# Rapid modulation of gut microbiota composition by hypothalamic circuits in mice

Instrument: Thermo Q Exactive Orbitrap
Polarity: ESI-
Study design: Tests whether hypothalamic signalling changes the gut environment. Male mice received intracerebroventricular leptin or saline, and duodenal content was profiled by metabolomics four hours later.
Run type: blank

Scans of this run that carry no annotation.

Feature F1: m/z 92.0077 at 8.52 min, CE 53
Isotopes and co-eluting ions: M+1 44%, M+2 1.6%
x = [71.9014, 53.1323, 88.3358, 60.2081];
height = [999, 946, 936, 743];

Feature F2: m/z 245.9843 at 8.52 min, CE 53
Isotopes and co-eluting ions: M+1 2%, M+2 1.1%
x = [61.9884, 68.9959];
height = [999, 14];

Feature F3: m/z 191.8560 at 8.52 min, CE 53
x = [61.9883, 145.8639, 163.8742, 91.9931, 91.9880, 109.9900, 145.1412];
height = [999, 658, 509, 72, 63, 51, 48];

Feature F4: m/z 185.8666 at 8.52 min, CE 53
x = [61.9884, 139.8741, 157.8847, 139.9038, 68.0199, 71.9342];
height = [999, 721, 426, 240, 94, 83];

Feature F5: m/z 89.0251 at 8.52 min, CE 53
x = [89.0251, 56.0096, 73.2168, 61.7707, 80.0952];
height = [999, 78, 71, 69, 64];

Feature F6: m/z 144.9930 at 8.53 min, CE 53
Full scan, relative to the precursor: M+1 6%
x = [80.9962, 99.9270, 98.9729, 115.9219, 96.9770, 78.9658, 119.8433, 63.8947];
height = [999, 739, 617, 484, 327, 321, 301, 239];

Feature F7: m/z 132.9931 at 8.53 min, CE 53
x = [68.9959, 112.9872, 120.0300];
height = [999, 197, 115];

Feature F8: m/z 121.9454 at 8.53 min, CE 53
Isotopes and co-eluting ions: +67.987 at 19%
x = [61.9884, 91.9918, 78.9103, 58.9664];
height = [999, 216, 113, 79];

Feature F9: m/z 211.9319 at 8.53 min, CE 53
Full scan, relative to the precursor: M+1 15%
x = [91.9932, 87.0336, 69.9638, 52.9074, 54.0040];
height = [999, 622, 562, 551, 536];

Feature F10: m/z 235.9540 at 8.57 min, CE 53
x = [61.9883];
height = [999];

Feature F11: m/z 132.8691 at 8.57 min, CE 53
x = [132.8691, 68.9959, 112.9870, 91.9908, 85.8860, 88.9692, 125.9003];
height = [999, 261, 44, 39, 24, 22, 22];

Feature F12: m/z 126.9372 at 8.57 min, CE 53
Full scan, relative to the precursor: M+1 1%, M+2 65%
x = [82.9466, 91.9916, 93.0364];
height = [999, 55, 40];

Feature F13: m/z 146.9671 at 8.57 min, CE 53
x = [61.9884, 83.0835, 65.0825, 69.9971];
height = [999, 16, 14, 13];

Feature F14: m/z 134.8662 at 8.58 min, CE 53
x = [134.8669, 100.2849, 87.2970, 84.0735, 67.5314, 67.5275];
height = [999, 21, 20, 19, 19, 19];

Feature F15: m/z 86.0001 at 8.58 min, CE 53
x = [86.0001, 63.1873, 74.5118, 51.8000, 54.3726];
height = [999, 76, 75, 73, 64];

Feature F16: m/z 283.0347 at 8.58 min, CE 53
x = [193.0409, 87.9260, 103.9214, 103.9531, 135.0910, 137.1064, 211.0508, 255.0396, 91.9907, 123.9481];
height = [999, 793, 427, 342, 227, 223, 217, 214, 206, 186];

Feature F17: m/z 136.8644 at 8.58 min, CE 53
x = [136.8641, 93.0356, 79.9576, 65.9987, 71.9236];
height = [999, 142, 91, 77, 63];

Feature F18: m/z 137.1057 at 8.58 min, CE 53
x = [137.1059, 93.0354, 91.9893, 65.9987];
height = [999, 433, 395, 266];

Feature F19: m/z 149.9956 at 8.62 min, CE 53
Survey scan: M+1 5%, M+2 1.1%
x = [149.9955, 106.0060, 91.9917, 121.4601, 65.2884, 57.2788];
height = [999, 718, 559, 405, 319, 254];

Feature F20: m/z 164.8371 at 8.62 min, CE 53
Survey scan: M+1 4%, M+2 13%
x = [164.8374, 96.9609, 91.9919, 96.5324, 51.4602, 62.1813];
height = [999, 135, 129, 110, 98, 95];

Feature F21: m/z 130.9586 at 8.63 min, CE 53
x = [86.9409, 91.9892, 91.9943, 114.8698];
height = [999, 719, 647, 583];

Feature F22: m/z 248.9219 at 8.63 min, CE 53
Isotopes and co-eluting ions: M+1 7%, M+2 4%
x = [99.9270, 91.9903, 61.9884, 92.9210, 64.9897, 136.0413, 81.8762];
height = [999, 323, 261, 126, 118, 107, 106];

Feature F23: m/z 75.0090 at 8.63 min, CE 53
x = [75.0090, 56.0252, 51.4970, 55.7495, 62.3818];
height = [999, 105, 81, 80, 75];

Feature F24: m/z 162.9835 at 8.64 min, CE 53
x = [118.9940, 61.9882, 91.9905, 93.0964, 115.0732, 68.9821];
height = [999, 765, 527, 296, 293, 270];

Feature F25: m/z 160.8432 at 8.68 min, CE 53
x = [160.8435, 91.9933, 64.0865];
height = [999, 7, 6];

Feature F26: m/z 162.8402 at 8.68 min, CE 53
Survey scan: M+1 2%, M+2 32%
x = [162.8405, 118.9937, 91.9926, 61.9884, 86.8988];
height = [999, 22, 17, 16, 7];

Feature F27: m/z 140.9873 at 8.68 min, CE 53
x = [68.9957, 91.9918, 76.9705, 64.9230];
height = [999, 486, 298, 190];

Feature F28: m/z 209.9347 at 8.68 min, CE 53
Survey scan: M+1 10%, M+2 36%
x = [155.9484, 91.9917, 195.9941, 149.8179, 90.0798];
height = [999, 585, 294, 252, 229];

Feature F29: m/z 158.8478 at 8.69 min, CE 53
x = [158.8480, 68.9959, 104.9400, 81.0024, 74.9596, 64.9082];
height = [999, 296, 76, 75, 73, 66];

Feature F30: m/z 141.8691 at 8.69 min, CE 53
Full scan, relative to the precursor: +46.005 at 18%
x = [141.8696, 91.9917, 67.9491, 122.0310, 115.9886];
height = [999, 478, 432, 427, 425];

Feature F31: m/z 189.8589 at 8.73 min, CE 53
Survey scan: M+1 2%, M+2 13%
x = [61.9883, 143.8665, 161.8771, 189.8590, 91.9929, 63.9928];
height = [999, 613, 449, 71, 20, 12];

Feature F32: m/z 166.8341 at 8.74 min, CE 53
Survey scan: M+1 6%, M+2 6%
x = [166.8348, 68.9959, 92.9289, 91.9908, 70.0896, 115.9220, 82.9987, 51.9844];
height = [999, 157, 93, 80, 52, 46, 46, 44];

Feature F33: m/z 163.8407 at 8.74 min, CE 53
x = [163.8408, 66.0098, 160.4803, 62.4409, 139.6189, 88.8233, 82.6211, 93.1524, 58.4323, 59.7450];
height = [999, 639, 96, 91, 85, 83, 82, 80, 79, 78];

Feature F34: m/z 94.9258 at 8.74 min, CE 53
x = [94.9259, 91.9902, 71.1093, 71.1131];
height = [999, 178, 99, 77];

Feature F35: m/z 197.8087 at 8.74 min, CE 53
x = [162.8405, 160.8434, 197.8090];
height = [999, 368, 300];

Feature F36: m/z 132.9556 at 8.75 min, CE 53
x = [68.9958, 112.9870, 71.0142, 60.9678];
height = [999, 151, 82, 66];

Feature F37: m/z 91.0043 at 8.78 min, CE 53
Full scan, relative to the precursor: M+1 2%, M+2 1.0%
x = [65.5896, 86.0478, 56.7249, 63.0880, 84.3324];
height = [999, 997, 888, 866, 840];

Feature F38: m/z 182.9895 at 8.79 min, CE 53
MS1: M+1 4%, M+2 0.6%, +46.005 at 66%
x = [68.9958, 112.9871];
height = [999, 276];

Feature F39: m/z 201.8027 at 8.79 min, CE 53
x = [164.8374, 201.8033, 166.8347, 91.9939, 91.9891, 141.0971];
height = [999, 363, 299, 84, 66, 64];

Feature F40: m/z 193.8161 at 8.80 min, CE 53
x = [158.8479, 193.8171, 91.9921, 66.0097, 144.0851, 144.0963];
height = [999, 229, 205, 84, 80, 79];

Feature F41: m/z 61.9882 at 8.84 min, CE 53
x = [61.9883];
height = [999];

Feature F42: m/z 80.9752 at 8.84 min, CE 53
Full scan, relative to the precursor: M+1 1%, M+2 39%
x = [71.7550, 55.8468, 51.3900];
height = [999, 851, 840];

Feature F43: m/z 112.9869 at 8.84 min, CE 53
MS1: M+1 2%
x = [68.9959, 112.9872];
height = [999, 39];

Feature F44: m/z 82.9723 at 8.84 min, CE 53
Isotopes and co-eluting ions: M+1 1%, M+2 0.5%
x = [50.3870, 58.7979, 69.8722, 53.5978];
height = [999, 986, 978, 841];

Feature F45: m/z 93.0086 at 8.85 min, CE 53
x = [93.0103, 65.0146, 65.9986, 65.9015];
height = [999, 796, 453, 276];

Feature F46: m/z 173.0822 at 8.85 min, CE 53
x = [154.9487, 76.9704, 94.9816, 114.8368, 91.9923, 105.9003];
height = [999, 255, 54, 40, 38, 35];

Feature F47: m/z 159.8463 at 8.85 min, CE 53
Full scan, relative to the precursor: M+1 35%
x = [159.8461, 127.0392, 84.0850, 124.9382, 58.9912, 63.0351, 68.8833, 63.0106, 72.9903, 76.0606];
height = [999, 193, 190, 187, 184, 173, 172, 164, 161, 159];

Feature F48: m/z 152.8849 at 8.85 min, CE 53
x = [94.9260, 80.9656, 92.9287, 122.6922, 76.8127, 72.7589, 88.3508, 53.5784, 55.1250];
height = [999, 996, 479, 280, 258, 235, 226, 220, 217];

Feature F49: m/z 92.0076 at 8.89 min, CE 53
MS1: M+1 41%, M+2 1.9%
x = [55.8715, 63.9190, 67.6158, 65.0144, 62.0658];
height = [999, 912, 890, 851, 839];

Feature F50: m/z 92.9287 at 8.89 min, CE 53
x = [92.9288, 65.0147, 65.9987, 60.9831, 67.0747];
height = [999, 257, 139, 82, 71];

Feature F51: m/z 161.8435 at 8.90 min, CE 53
x = [161.8437, 91.9904, 139.9435, 92.0970];
height = [999, 114, 65, 62];

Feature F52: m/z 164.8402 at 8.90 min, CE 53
x = [164.8375, 91.9904, 129.8710, 102.0483];
height = [999, 9, 7, 6];

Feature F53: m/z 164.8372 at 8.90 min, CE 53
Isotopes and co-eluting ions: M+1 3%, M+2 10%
x = [164.8374, 129.8705];
height = [999, 8];

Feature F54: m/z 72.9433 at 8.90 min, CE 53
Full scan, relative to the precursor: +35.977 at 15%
x = [52.7373];
height = [999];

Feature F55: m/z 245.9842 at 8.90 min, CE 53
x = [61.9884, 68.9959, 228.2466, 73.8592, 61.3542, 202.3367, 69.2749];
height = [999, 24, 22, 20, 19, 19, 18];

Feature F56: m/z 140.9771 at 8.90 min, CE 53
x = [68.9959, 91.9919, 101.8658, 56.7472, 53.2463];
height = [999, 579, 212, 200, 179];

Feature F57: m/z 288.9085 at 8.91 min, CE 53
x = [214.9151, 92.9966, 232.9253, 91.9917, 75.0529, 55.9570, 157.0482];
height = [999, 437, 309, 283, 232, 210, 208];

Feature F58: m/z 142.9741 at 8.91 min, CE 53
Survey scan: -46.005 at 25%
x = [98.5472, 91.9897, 86.3146, 117.8982, 87.7733, 73.6532];
height = [999, 960, 893, 809, 788, 707];

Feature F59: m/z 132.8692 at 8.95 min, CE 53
x = [132.8693, 68.9958, 112.9868, 78.9594, 83.0201];
height = [999, 232, 40, 40, 19];

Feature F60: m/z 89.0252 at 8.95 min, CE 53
x = [89.0252, 76.2247];
height = [999, 113];

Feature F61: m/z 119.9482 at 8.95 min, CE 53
x = [61.9883, 65.2394, 91.9912, 59.6077];
height = [999, 23, 23, 19];

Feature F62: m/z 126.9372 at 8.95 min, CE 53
x = [82.9467, 91.9897, 84.0878, 59.0038, 52.9187];
height = [999, 104, 102, 88, 84];

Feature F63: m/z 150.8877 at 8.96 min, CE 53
x = [92.9288, 91.9916, 91.8885, 79.1048];
height = [999, 347, 195, 164];

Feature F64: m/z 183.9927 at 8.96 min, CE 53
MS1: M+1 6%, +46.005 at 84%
x = [68.9958, 69.9992, 113.9904, 137.9067, 112.9872, 120.0114];
height = [999, 486, 164, 117, 104, 50];

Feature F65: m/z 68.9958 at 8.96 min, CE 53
x = [64.8310, 54.7034];
height = [999, 700];

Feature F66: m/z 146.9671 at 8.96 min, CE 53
x = [61.9884, 128.3494, 141.2180, 142.2557, 82.3213, 94.3839];
height = [999, 39, 35, 33, 32, 32];

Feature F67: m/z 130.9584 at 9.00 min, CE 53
x = [65.5247, 86.9405, 75.1449, 83.6493, 71.2259, 54.4878, 51.8554, 52.3805, 52.2520];
height = [999, 973, 864, 774, 769, 764, 758, 743, 678];

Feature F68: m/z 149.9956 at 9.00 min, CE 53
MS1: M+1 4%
x = [149.9962, 106.0061, 91.9925, 142.8400];
height = [999, 425, 361, 275];

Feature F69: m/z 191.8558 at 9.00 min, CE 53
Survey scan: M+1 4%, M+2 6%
x = [61.9883, 145.8638, 163.8742, 191.8571, 66.0100, 91.9896, 63.9928];
height = [999, 491, 300, 55, 54, 25, 20];

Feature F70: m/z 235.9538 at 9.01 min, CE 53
x = [61.9883];
height = [999];

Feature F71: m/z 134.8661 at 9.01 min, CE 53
x = [134.8668, 54.7365, 67.2633, 104.2654, 51.2725, 82.6874, 60.3801, 54.6023, 52.6753, 61.2837];
height = [999, 20, 19, 18, 17, 16, 15, 14, 14, 14];

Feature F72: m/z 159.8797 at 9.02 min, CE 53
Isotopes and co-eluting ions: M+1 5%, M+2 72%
x = [141.8694, 61.9883, 159.8798, 91.9897, 89.8748, 99.8535, 86.8906, 79.9314];
height = [999, 713, 658, 69, 59, 55, 52, 52];

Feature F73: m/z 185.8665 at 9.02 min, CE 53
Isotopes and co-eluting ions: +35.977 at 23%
x = [61.9883, 139.8741, 157.8847, 185.8657, 139.9046, 91.9925, 109.8503, 54.0338];
height = [999, 659, 445, 83, 78, 49, 38, 33];

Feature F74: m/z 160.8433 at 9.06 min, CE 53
x = [160.8434, 91.9913, 53.6763, 52.6268, 65.4649, 69.8379, 62.7950, 52.3871, 59.2926, 60.3374];
height = [999, 24, 15, 14, 14, 14, 14, 13, 13, 12];

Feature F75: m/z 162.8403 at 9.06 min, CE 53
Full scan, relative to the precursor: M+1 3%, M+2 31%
x = [162.8405, 91.9917, 118.9939, 84.1546, 55.8061, 75.8416, 75.3352, 69.6954, 55.1408, 58.5272];
height = [999, 43, 43, 15, 14, 13, 13, 13, 12, 12];

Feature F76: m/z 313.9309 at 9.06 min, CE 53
x = [61.9883, 214.9143];
height = [999, 11];

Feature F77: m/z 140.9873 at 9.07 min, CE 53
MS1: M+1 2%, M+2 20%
x = [68.9960, 76.9704, 91.9931, 94.9814, 91.9879, 113.8881, 59.0791, 58.9434];
height = [999, 706, 501, 387, 370, 287, 263, 259];

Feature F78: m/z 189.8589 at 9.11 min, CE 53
x = [61.9883, 143.8664, 161.8765, 91.9896, 119.8520, 89.9183];
height = [999, 526, 308, 94, 74, 69];

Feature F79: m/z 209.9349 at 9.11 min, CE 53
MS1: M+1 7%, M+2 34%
x = [155.9492, 91.9932, 91.9882, 57.9763, 175.1859, 72.9039, 51.9214];
height = [999, 658, 423, 354, 329, 305, 256];

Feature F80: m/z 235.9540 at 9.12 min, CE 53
x = [61.9883, 62.9854, 91.9919, 152.0655, 102.0531, 112.1015];
height = [999, 38, 27, 23, 20, 20];

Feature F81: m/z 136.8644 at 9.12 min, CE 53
x = [136.8641, 93.0357, 111.2676, 97.0253, 59.2787];
height = [999, 153, 57, 56, 48];

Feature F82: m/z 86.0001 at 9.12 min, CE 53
x = [86.0001, 61.4511, 54.6992];
height = [999, 75, 72];

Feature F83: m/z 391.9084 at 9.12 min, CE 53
x = [61.9884, 274.8808, 91.9908, 214.9149, 310.9038, 61.9545, 70.0605];
height = [999, 375, 92, 48, 38, 29, 28];

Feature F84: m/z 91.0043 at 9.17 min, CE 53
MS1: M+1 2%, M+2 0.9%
x = [56.9670];
height = [999];

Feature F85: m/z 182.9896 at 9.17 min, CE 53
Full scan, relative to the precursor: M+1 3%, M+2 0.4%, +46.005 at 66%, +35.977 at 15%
x = [68.9959, 112.9871];
height = [999, 270];

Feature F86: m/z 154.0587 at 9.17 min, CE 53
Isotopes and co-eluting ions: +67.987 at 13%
x = [91.9893, 91.9940, 132.8351, 53.0706];
height = [999, 781, 626, 388];

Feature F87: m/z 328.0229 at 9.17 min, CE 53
x = [154.9489, 154.0592, 91.9909, 185.8004, 216.7899, 98.1180, 180.0263, 130.9280];
height = [999, 484, 259, 136, 127, 123, 121, 111];

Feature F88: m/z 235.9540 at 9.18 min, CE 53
x = [61.9884, 63.9927, 91.9915, 69.9389, 130.1541];
height = [999, 38, 23, 14, 14];

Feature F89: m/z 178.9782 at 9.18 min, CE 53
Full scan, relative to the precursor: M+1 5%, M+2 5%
x = [84.9913, 91.9901, 155.0711, 62.9333, 65.0149];
height = [999, 100, 75, 71, 67];

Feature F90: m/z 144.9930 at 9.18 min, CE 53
x = [80.9962, 98.9729, 91.9933, 78.9660, 115.9226, 136.8853];
height = [999, 620, 440, 346, 322, 278];

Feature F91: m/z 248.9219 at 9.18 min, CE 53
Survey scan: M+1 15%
x = [99.9268, 61.9884, 91.9895, 115.9219, 140.8624, 82.9612, 79.0375, 57.0260];
height = [999, 248, 227, 111, 93, 92, 89, 87];

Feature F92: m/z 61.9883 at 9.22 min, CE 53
x = [61.9884];
height = [999];

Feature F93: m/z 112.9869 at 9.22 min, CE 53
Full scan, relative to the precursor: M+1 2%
x = [68.9959, 112.9871];
height = [999, 39];

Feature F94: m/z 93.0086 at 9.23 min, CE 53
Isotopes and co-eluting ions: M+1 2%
x = [93.0105, 65.0145, 64.0067];
height = [999, 837, 476];

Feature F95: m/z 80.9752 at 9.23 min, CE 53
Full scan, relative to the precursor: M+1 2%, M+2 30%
x = [61.7627, 51.1878, 69.5861];
height = [999, 936, 928];

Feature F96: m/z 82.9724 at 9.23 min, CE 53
x = [66.7332];
height = [999];

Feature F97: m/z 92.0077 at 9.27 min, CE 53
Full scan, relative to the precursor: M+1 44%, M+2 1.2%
x = [71.4958, 71.3972, 60.3869, 62.5556, 64.6584, 51.6834, 55.0028];
height = [999, 926, 889, 835, 770, 732, 713];

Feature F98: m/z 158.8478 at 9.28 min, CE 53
x = [158.8478, 68.9957, 91.9915, 61.9883, 58.9784];
height = [999, 494, 184, 116, 80];

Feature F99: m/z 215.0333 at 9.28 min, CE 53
x = [122.8956, 61.9883, 186.8987, 168.8882, 91.9901, 99.8841, 168.2065, 55.8987, 63.9136];
height = [999, 786, 188, 51, 23, 17, 16, 13, 12];

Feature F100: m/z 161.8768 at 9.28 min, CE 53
x = [143.8665, 161.8770, 61.9886, 91.9898, 73.0336];
height = [999, 704, 550, 185, 113];

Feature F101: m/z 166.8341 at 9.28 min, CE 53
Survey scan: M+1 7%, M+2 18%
x = [166.8347, 68.9959, 91.9894, 91.9946, 110.9884, 70.0532];
height = [999, 610, 220, 168, 163, 119];

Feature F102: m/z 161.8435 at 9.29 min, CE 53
x = [143.8667, 161.8437, 61.9884];
height = [999, 829, 341];

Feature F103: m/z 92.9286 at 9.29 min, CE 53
x = [65.0146, 92.9293, 65.9984];
height = [999, 979, 566];

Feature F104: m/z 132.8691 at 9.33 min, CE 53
x = [132.8692, 68.9958, 91.9897, 112.9870];
height = [999, 218, 32, 23];

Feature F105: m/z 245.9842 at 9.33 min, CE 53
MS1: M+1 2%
x = [61.9884, 68.9959];
height = [999, 16];

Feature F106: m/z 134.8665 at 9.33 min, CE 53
x = [134.8668, 91.9935, 91.9882, 76.0090];
height = [999, 40, 31, 21];

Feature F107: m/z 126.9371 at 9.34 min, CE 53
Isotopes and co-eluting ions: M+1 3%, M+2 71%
x = [82.9465, 100.0580, 74.9658];
height = [999, 73, 65];

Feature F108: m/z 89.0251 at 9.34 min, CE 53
x = [89.0251, 83.5138, 67.2366, 52.3876, 76.7767, 50.6861, 51.1094];
height = [999, 79, 73, 73, 72, 64, 60];

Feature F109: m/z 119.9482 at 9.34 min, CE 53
x = [61.9883, 91.9908];
height = [999, 30];

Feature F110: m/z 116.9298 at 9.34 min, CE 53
x = [99.9270, 116.9301, 91.9920, 73.0297, 90.9576, 69.0098, 86.0627];
height = [999, 539, 95, 61, 51, 48, 42];

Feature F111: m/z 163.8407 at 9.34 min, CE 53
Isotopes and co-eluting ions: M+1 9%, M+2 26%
x = [66.0098, 163.8407, 145.8629, 91.9909];
height = [999, 688, 238, 152];

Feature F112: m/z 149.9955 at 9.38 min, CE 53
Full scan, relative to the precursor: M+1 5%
x = [149.9963, 91.9910, 106.0068, 78.9090, 66.9648];
height = [999, 620, 343, 307, 258];

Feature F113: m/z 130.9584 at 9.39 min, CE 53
x = [86.9409, 123.8315, 53.3326, 60.4888];
height = [999, 578, 560, 486];

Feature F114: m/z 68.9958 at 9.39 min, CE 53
x = [59.3543];
height = [999];

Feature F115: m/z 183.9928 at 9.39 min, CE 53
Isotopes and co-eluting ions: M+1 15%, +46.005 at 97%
x = [68.9958, 69.9992, 113.9904, 112.9871, 137.9068, 91.9904, 144.8645, 64.0437, 66.9425];
height = [999, 466, 294, 138, 131, 109, 55, 52, 45];

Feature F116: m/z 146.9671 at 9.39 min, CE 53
x = [61.9883, 87.9258, 91.9900, 121.0416, 84.0215, 82.0477];
height = [999, 60, 42, 33, 32, 29];

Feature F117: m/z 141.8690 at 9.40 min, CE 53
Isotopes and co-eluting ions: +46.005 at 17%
x = [141.8696, 91.6254, 131.7318];
height = [999, 719, 688];

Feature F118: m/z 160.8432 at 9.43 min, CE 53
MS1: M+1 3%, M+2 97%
x = [160.8435];
height = [999];
